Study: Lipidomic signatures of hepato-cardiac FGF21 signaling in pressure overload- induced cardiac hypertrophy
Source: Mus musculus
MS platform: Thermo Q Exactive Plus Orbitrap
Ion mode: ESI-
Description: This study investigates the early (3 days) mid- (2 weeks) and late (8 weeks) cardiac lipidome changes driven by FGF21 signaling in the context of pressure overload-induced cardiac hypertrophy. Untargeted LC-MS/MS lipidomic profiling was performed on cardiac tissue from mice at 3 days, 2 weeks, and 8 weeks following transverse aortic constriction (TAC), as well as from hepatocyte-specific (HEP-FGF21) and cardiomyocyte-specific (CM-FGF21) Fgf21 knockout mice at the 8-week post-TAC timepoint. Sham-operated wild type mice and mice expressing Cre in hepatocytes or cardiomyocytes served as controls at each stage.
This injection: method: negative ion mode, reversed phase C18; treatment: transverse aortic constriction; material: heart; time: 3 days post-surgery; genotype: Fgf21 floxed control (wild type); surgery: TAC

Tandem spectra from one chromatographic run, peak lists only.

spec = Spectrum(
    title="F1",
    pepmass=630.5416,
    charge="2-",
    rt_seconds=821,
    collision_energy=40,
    peakList=[
    (791.8371,100),
    (546.2993,96),
    (544.5836,91),
    (191.1526,89),
    (524.5098,86),
    (790.6842,83),
    (186.4223,81),
    (92.3694,80),
    (307.5842,78),
    (286.0204,76),
    (148.5544,75),
    (240.4499,75),
    (201.2220,74),
    (102.6054,71),
    (113.5502,70)
]
)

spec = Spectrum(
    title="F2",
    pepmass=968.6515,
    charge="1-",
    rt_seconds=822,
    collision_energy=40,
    peakList=[
    (115.9193,100),
    (158.9745,25),
    (116.9270,3),
    (99.9243,3),
    (132.9220,1)
]
)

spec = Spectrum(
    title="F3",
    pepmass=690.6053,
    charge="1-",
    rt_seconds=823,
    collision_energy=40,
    peakList=[
    (644.6005,100),
    (390.3762,31),
    (235.2069,6),
    (347.3335,6),
    (261.2233,4),
    (614.5829,4),
    (364.3607,4),
    (388.3627,4),
    (365.3448,4),
    (596.5760,3),
    (237.2238,2),
    (115.9194,2),
    (98.1046,2)
]
)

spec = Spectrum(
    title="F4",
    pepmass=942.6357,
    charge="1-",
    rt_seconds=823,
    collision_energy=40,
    peakList=[
    (115.9193,100),
    (158.9745,24),
    (116.9273,3),
    (99.9242,2),
    (132.9221,1)
]
)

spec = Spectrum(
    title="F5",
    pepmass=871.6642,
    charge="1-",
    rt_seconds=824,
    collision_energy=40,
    peakList=[
    (61.9868,100),
    (78.9575,46),
    (811.6687,19),
    (226.8911,7),
    (453.3005,6),
    (826.3995,6),
    (187.0660,6),
    (355.9934,6),
    (236.2139,6),
    (146.8926,6),
    (168.0415,6),
    (65.9994,5)
]
)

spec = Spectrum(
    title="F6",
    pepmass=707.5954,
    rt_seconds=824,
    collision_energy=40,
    peakList=[
    (61.9868,100)
]
)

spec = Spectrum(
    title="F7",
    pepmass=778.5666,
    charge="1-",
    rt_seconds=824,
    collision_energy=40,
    peakList=[
    (115.9194,100),
    (158.9745,24),
    (116.9274,3),
    (99.9244,3),
    (132.9223,2)
]
)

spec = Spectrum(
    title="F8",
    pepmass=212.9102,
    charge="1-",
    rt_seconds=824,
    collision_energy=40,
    peakList=[
    (118.9229,100),
    (212.9106,27),
    (192.9899,16),
    (68.9940,6),
    (144.9895,5),
    (116.9943,5),
    (193.0082,5),
    (164.9961,5),
    (112.9841,3),
    (152.9945,3),
    (172.9855,3),
    (173.0010,3),
    (120.9141,2)
]
)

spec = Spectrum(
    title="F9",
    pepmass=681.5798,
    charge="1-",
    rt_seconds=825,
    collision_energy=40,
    peakList=[
    (61.9868,100)
]
)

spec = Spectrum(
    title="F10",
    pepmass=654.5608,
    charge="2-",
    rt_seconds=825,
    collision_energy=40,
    peakList=[
    (923.2483,100),
    (982.3430,99),
    (1111.7441,97),
    (560.3471,97),
    (196.3557,91),
    (127.3230,88),
    (618.7020,85),
    (96.9373,74)
]
)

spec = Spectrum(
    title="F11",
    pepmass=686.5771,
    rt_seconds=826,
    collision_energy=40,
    peakList=[
    (310.3116,100),
    (338.3450,15),
    (640.5728,11),
    (265.2542,10),
    (367.8198,9),
    (348.2955,9),
    (69.9705,9),
    (388.2860,9),
    (158.8133,9),
    (376.2645,8),
    (76.9685,8)
]
)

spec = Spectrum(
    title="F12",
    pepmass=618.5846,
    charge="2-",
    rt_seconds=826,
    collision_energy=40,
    peakList=[
    (618.5841,100),
    (364.3600,54),
    (321.3163,16),
    (235.2067,13),
    (338.3438,7),
    (339.3277,6),
    (261.2228,6),
    (570.5625,6),
    (588.5729,5),
    (380.3546,5),
    (586.5559,3),
    (264.2335,3),
    (337.3486,3),
    (365.3098,1),
    (266.2487,1),
    (319.3000,1),
    (237.2227,1)
]
)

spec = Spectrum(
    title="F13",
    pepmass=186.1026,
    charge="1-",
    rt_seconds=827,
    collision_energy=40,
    peakList=[
    (186.1029,100),
    (170.0712,19),
    (115.9194,16),
    (166.9921,6),
    (116.9945,6),
    (142.8968,5),
    (145.0764,5),
    (158.8914,5),
    (99.9245,5),
    (61.9867,4),
    (92.9943,4),
    (70.0633,3),
    (132.9742,3),
    (163.1900,2),
    (127.8880,2),
    (134.9119,2),
    (53.9859,2)
]
)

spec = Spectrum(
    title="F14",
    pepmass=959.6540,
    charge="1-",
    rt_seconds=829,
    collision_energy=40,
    peakList=[
    (115.9193,100),
    (158.9745,32),
    (116.9270,3),
    (99.9241,2),
    (132.9224,1),
    (612.2649,1)
]
)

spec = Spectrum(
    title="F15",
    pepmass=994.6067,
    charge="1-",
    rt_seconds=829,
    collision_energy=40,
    peakList=[
    (90.9320,100),
    (91.9298,89),
    (149.9357,87),
    (193.9262,68),
    (78.9576,65),
    (90.9222,37),
    (107.9248,33),
    (888.5701,33),
    (192.9282,28),
    (109.9404,24),
    (89.9242,15),
    (93.9456,15),
    (604.3481,14),
    (146.9222,11),
    (147.9200,7),
    (108.9323,7),
    (915.6968,6),
    (934.5156,6),
    (370.7941,5),
    (781.9056,5),
    (163.9667,5),
    (121.0797,5)
]
)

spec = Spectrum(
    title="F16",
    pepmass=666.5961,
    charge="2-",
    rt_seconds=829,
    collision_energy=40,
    peakList=[
    (620.5895,100),
    (365.3645,20),
    (815.3600,9),
    (898.6511,9),
    (785.5746,9),
    (953.9199,9),
    (676.6590,8),
    (130.9347,8),
    (116.2204,7)
]
)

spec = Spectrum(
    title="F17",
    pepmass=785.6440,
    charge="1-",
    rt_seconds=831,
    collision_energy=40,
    peakList=[
    (78.9575,100),
    (168.0422,19)
]
)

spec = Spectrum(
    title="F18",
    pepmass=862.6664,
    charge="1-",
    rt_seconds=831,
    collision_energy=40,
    peakList=[
    (61.9868,100),
    (785.6609,7),
    (78.9576,6),
    (235.2490,3),
    (122.9813,2),
    (388.3097,2),
    (657.3308,2),
    (542.5646,2),
    (108.9669,2),
    (428.4299,2),
    (344.0694,2),
    (465.6566,2)
]
)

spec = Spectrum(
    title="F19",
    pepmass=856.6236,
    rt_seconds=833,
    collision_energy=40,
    peakList=[
    (327.2338,100),
    (856.6299,45),
    (78.9576,33),
    (546.3928,17),
    (283.2434,13),
    (607.7343,11),
    (190.9671,11),
    (281.9660,11),
    (152.8583,10),
    (236.2902,9),
    (165.8851,8),
    (119.8531,8)
]
)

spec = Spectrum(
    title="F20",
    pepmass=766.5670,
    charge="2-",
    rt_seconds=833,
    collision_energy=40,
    peakList=[
    (115.9193,100),
    (158.9744,36),
    (303.2330,5),
    (116.9269,5),
    (1504.2672,3),
    (283.2669,3),
    (955.0649,3),
    (1194.4934,3),
    (716.6475,2),
    (366.3455,2),
    (298.9766,2),
    (430.5987,2),
    (108.3395,2),
    (214.9052,2)
]
)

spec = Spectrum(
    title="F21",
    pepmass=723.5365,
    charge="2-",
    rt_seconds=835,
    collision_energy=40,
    peakList=[
    (115.9193,100),
    (158.9745,36),
    (99.9243,9),
    (283.2615,4),
    (1392.4852,4),
    (797.1105,4),
    (946.4746,4),
    (325.9252,3),
    (137.7793,3),
    (309.0090,3),
    (219.4918,3),
    (128.7427,3)
]
)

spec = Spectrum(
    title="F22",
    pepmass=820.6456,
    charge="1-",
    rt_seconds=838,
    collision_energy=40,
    peakList=[
    (255.2330,100),
    (760.6268,73),
    (78.9576,13),
    (283.2638,11),
    (311.2974,8),
    (618.7587,6),
    (656.4711,5),
    (173.8652,5),
    (219.2447,5),
    (209.2050,5),
    (152.8257,4),
    (60.9704,4)
]
)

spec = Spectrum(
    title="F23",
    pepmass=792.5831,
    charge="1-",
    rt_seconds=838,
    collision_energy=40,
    peakList=[
    (115.9194,100),
    (158.9744,24),
    (255.2333,4),
    (374.0903,3),
    (554.6871,3),
    (790.9847,3),
    (424.0585,3),
    (99.9246,3),
    (495.6597,3),
    (242.2137,3),
    (59.9050,2)
]
)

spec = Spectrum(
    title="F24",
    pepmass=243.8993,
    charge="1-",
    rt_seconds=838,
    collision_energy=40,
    peakList=[
    (61.9868,100),
    (115.9194,57),
    (243.8999,24),
    (197.9062,19),
    (158.9745,11),
    (215.8463,5),
    (217.9007,4),
    (200.8506,2),
    (116.9272,2),
    (99.9242,2),
    (151.9133,2),
    (132.9219,2),
    (159.8927,2),
    (150.9969,2),
    (237.1116,2),
    (111.9063,1)
]
)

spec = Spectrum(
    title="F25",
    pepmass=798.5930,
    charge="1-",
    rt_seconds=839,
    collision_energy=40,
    peakList=[
    (115.9194,100),
    (158.9746,26),
    (116.9270,4),
    (279.2339,4),
    (78.9575,4),
    (539.4396,3)
]
)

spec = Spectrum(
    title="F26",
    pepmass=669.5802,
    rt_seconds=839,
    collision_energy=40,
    peakList=[
    (61.9868,100),
    (79.9042,1)
]
)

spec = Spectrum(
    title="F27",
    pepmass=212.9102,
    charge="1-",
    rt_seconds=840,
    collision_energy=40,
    peakList=[
    (118.9228,100),
    (212.9105,26),
    (192.9895,9),
    (112.9843,5),
    (68.9943,5),
    (116.9943,3),
    (144.9896,3),
    (173.0010,3),
    (193.0081,2),
    (164.9961,2),
    (152.9950,2),
    (172.9855,2),
    (197.9917,2),
    (128.9942,1),
    (75.0396,1)
]
)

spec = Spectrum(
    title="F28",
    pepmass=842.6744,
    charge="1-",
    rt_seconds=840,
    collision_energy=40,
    peakList=[
    (796.6689,100),
    (634.6157,44),
    (71.0123,39),
    (89.0229,36),
    (101.0228,31),
    (378.3754,15),
    (59.0123,14),
    (119.0334,11),
    (85.0280,10),
    (113.0231,9),
    (179.0556,9),
    (72.9915,8),
    (95.0125,5),
    (353.3460,5),
    (143.0332,5),
    (469.0546,4),
    (194.9663,4),
    (74.9349,4),
    (143.8259,3),
    (71.0944,3)
]
)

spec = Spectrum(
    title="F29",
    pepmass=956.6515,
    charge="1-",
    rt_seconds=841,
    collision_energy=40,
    peakList=[
    (115.9193,100),
    (158.9744,25),
    (116.9275,3),
    (99.9243,3),
    (113.9251,1),
    (132.9222,1)
]
)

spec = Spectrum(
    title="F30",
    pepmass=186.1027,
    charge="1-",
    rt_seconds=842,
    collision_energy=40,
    peakList=[
    (186.1028,100),
    (115.9193,43),
    (170.0712,19),
    (99.9243,7),
    (61.9867,6),
    (158.8921,5),
    (100.9446,5),
    (166.9921,5),
    (125.0957,4),
    (142.8972,3),
    (116.9938,3),
    (116.9198,3),
    (65.9970,3),
    (159.1409,3),
    (127.8872,2),
    (92.9937,2),
    (155.9971,2),
    (129.9189,2),
    (60.9614,2)
]
)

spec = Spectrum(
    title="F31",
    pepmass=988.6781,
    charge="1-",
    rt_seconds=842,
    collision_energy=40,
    peakList=[
    (115.9193,100),
    (158.9745,27),
    (116.9272,3),
    (99.9245,3),
    (113.9248,2),
    (935.7327,1),
    (132.9229,1),
    (191.8314,1),
    (429.0349,1)
]
)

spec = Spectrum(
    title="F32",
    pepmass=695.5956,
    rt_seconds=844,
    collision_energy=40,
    peakList=[
    (61.9868,100),
    (115.9193,9),
    (158.9751,2)
]
)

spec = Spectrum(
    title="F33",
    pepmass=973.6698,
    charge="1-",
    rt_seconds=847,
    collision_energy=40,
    peakList=[
    (115.9194,100),
    (158.9745,34),
    (99.9243,3),
    (116.9270,3),
    (132.9225,1)
]
)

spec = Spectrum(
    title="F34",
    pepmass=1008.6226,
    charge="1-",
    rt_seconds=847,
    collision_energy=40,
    peakList=[
    (90.9320,100),
    (149.9357,88),
    (91.9299,83),
    (78.9575,70),
    (193.9259,57),
    (90.9222,46),
    (192.9277,27),
    (902.5951,27),
    (107.9249,26),
    (109.9405,23),
    (93.9455,17),
    (618.3622,15),
    (146.9223,12),
    (147.9196,10),
    (89.9243,10),
    (857.5474,8),
    (108.9330,7),
    (327.2329,6),
    (874.6074,5),
    (254.8884,5),
    (130.0679,5),
    (174.1096,4)
]
)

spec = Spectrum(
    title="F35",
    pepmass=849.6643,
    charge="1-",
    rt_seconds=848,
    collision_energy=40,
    peakList=[
    (78.9575,100),
    (799.6721,62),
    (168.0423,25),
    (789.6730,5),
    (61.9869,3),
    (678.2515,3),
    (792.5917,3),
    (207.9605,2),
    (661.9163,2),
    (203.1767,2),
    (126.8314,2),
    (113.0182,2)
]
)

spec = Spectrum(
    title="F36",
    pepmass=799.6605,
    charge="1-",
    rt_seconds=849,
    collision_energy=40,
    peakList=[
    (78.9575,100),
    (799.6724,52),
    (168.0422,19)
]
)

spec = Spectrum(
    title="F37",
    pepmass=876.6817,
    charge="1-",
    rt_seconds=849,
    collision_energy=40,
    peakList=[
    (61.9868,100),
    (78.9575,9),
    (799.6741,8),
    (876.6690,4),
    (168.0423,3),
    (873.7396,2),
    (480.0054,2),
    (222.2365,2),
    (107.1367,2)
]
)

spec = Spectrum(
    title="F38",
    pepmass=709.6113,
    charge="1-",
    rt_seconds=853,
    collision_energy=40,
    peakList=[
    (61.9868,100),
    (696.7767,1),
    (611.2676,1)
]
)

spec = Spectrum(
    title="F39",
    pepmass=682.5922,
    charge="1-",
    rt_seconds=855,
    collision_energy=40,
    peakList=[
    (325.0105,100),
    (589.0463,94),
    (641.3394,90),
    (81.8813,81)
]
)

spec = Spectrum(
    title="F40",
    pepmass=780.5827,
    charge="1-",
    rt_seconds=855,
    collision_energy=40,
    peakList=[
    (115.9193,100),
    (158.9744,24),
    (116.9271,3),
    (99.9242,3),
    (132.9222,1)
]
)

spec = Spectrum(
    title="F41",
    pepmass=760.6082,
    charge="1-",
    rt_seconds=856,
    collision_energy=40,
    peakList=[
    (68.9942,100),
    (112.9842,77),
    (696.2748,5),
    (177.8975,5),
    (172.2037,4)
]
)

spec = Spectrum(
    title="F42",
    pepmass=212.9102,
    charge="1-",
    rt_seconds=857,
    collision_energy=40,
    peakList=[
    (118.9229,100),
    (212.9107,25),
    (192.9900,19),
    (144.9893,6),
    (68.9941,6),
    (164.9957,5),
    (173.0010,4),
    (116.9944,4),
    (112.9844,3),
    (152.9951,2),
    (172.9858,2),
    (197.9892,2),
    (170.0116,2),
    (101.1241,2),
    (195.1754,2)
]
)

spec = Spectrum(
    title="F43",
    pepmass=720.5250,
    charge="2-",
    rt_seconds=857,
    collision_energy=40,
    peakList=[
    (115.9193,100),
    (720.5278,35),
    (464.2832,17),
    (99.9243,13),
    (702.5142,9),
    (116.9273,9),
    (672.5048,8),
    (496.2715,2),
    (255.2337,2),
    (816.3494,1),
    (106.7758,1),
    (354.6187,1),
    (122.4597,1),
    (178.2538,1),
    (132.9217,1),
    (114.3462,1)
]
)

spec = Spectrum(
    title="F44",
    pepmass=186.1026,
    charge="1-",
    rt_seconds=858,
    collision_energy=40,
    peakList=[
    (186.1028,100),
    (115.9193,36),
    (170.0710,19),
    (99.9243,8),
    (61.9867,6),
    (166.9922,6),
    (116.9943,6),
    (145.0761,5),
    (100.9444,4),
    (142.8971,4),
    (92.9942,4),
    (127.8885,3),
    (64.9204,3),
    (116.9275,2),
    (93.1098,2),
    (129.8708,2)
]
)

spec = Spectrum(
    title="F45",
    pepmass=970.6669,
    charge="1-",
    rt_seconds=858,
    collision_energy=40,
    peakList=[
    (115.9193,100),
    (158.9744,24),
    (116.9272,3),
    (99.9243,2),
    (113.9251,1)
]
)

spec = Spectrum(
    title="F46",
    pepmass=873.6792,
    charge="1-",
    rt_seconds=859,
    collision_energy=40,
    peakList=[
    (61.9868,100),
    (78.9575,38),
    (813.6871,22),
    (168.0422,8),
    (786.6135,5),
    (367.3575,4),
    (152.9954,3),
    (115.9188,3),
    (754.8898,2),
    (368.3642,2),
    (314.7384,2),
    (97.9878,2),
    (282.2530,2)
]
)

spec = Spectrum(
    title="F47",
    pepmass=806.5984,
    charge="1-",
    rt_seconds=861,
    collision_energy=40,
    peakList=[
    (115.9194,100),
    (158.9745,24),
    (99.9242,3),
    (116.9271,3),
    (132.9216,1)
]
)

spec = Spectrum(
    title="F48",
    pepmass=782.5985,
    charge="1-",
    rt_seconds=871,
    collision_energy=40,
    peakList=[
    (115.9194,100),
    (158.9747,24),
    (529.0443,6),
    (335.0055,6),
    (356.9976,6),
    (94.0389,6),
    (105.0076,5)
]
)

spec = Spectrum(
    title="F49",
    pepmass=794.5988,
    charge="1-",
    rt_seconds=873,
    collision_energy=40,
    peakList=[
    (115.9194,100),
    (158.9745,23),
    (99.9242,4),
    (116.9272,3),
    (113.9252,1)
]
)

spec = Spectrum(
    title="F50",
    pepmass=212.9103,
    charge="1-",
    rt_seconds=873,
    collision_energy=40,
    peakList=[
    (118.9228,100),
    (212.9104,24),
    (192.9899,6),
    (68.9942,5),
    (112.9842,5),
    (144.9894,2),
    (116.9944,2),
    (173.0013,2),
    (164.9963,2),
    (99.9245,2),
    (193.0069,2),
    (172.9859,2),
    (128.9945,1),
    (152.9939,1),
    (70.0649,1)
]
)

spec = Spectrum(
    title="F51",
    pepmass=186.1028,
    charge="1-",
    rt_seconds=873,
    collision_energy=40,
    peakList=[
    (186.1028,100),
    (115.9193,70),
    (100.9446,22),
    (170.0716,18),
    (61.9866,10),
    (99.9241,9),
    (116.9943,4),
    (142.8971,4),
    (101.9224,3),
    (158.8921,3),
    (116.9195,3),
    (127.8883,3),
    (111.8930,3),
    (184.0429,3),
    (116.9271,3),
    (145.0760,3),
    (100.9246,3),
    (142.9612,2),
    (64.0545,2),
    (166.9924,2),
    (91.0469,2)
]
)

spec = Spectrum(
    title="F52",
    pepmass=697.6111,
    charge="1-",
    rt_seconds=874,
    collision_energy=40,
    peakList=[
    (61.9868,100)
]
)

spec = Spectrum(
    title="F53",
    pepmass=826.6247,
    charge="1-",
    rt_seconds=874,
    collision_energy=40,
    peakList=[
    (115.9193,100),
    (158.9744,22),
    (279.2328,7),
    (777.5611,5),
    (221.1666,4),
    (161.9991,4),
    (147.8459,4)
]
)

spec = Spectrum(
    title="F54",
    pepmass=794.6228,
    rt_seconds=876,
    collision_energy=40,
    peakList=[
    (115.9194,100),
    (794.6234,54),
    (219.0661,48),
    (779.6016,37),
    (158.9744,24),
    (204.0418,13),
    (191.0711,8),
    (287.1285,5),
    (173.0606,5),
    (191.0342,5),
    (201.0554,5),
    (779.7308,4),
    (219.0868,3),
    (623.4835,3),
    (136.0152,3),
    (166.0261,2),
    (176.0473,2),
    (163.0765,2),
    (132.9223,2),
    (593.1758,2),
    (167.0330,2),
    (137.0219,2)
]
)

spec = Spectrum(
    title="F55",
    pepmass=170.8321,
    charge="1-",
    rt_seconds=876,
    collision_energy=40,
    peakList=[
    (170.8323,100),
    (104.9944,10),
    (92.9944,9),
    (61.9867,7),
    (142.9914,6),
    (120.9893,4),
    (130.9935,4),
    (82.9922,3),
    (76.9560,2),
    (102.9987,2),
    (89.0140,2),
    (122.0173,2),
    (153.0914,2)
]
)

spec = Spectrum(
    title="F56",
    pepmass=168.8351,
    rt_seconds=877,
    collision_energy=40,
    peakList=[
    (168.8353,100),
    (128.9947,6),
    (92.9941,5),
    (125.0957,4),
    (120.9892,4),
    (115.9191,4),
    (148.9846,3),
    (125.0603,3),
    (91.9681,2),
    (97.0276,2)
]
)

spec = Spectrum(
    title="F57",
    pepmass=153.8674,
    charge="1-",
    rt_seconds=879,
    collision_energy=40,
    peakList=[
    (153.8675,100),
    (87.7746,3),
    (85.9576,3),
    (61.6631,3),
    (78.3669,2)
]
)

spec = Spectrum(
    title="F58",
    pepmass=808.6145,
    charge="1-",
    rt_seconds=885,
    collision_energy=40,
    peakList=[
    (115.9194,100),
    (158.9743,23),
    (688.2081,3),
    (630.7730,3),
    (116.9266,3),
    (491.0254,3),
    (166.0690,3),
    (60.0089,2)
]
)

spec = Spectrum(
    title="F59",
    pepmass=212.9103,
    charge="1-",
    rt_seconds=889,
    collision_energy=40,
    peakList=[
    (118.9229,100),
    (212.9105,23),
    (192.9897,9),
    (68.9941,6),
    (112.9843,4),
    (116.9945,4),
    (164.9958,3),
    (193.0073,2),
    (144.9897,2),
    (172.9853,2),
    (173.0010,2),
    (152.9954,1),
    (160.1102,1),
    (132.9884,1),
    (197.9914,1)
]
)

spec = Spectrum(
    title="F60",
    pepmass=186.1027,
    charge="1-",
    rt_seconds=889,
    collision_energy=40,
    peakList=[
    (186.1028,100),
    (115.9193,20),
    (170.0717,18),
    (116.9943,6),
    (158.8920,4),
    (145.0757,4),
    (100.9444,4),
    (99.9240,4),
    (70.0602,3),
    (92.9941,3),
    (127.8882,3),
    (61.9866,3),
    (64.9123,2),
    (178.1078,2),
    (163.9620,2),
    (72.9706,2)
]
)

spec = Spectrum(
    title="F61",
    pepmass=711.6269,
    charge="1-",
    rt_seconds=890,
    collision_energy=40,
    peakList=[
    (61.9868,100)
]
)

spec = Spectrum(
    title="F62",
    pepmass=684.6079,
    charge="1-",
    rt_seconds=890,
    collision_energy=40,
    peakList=[
    (680.4091,100),
    (547.8578,96),
    (144.9893,92),
    (137.5369,91),
    (285.6197,90)
]
)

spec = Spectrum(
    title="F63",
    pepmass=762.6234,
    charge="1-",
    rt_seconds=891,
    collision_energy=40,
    peakList=[
    (68.9942,100),
    (112.9842,92),
    (732.7778,5),
    (362.2696,5),
    (716.3333,5),
    (194.9298,5),
    (257.0675,5),
    (649.7311,5),
    (65.0110,4)
]
)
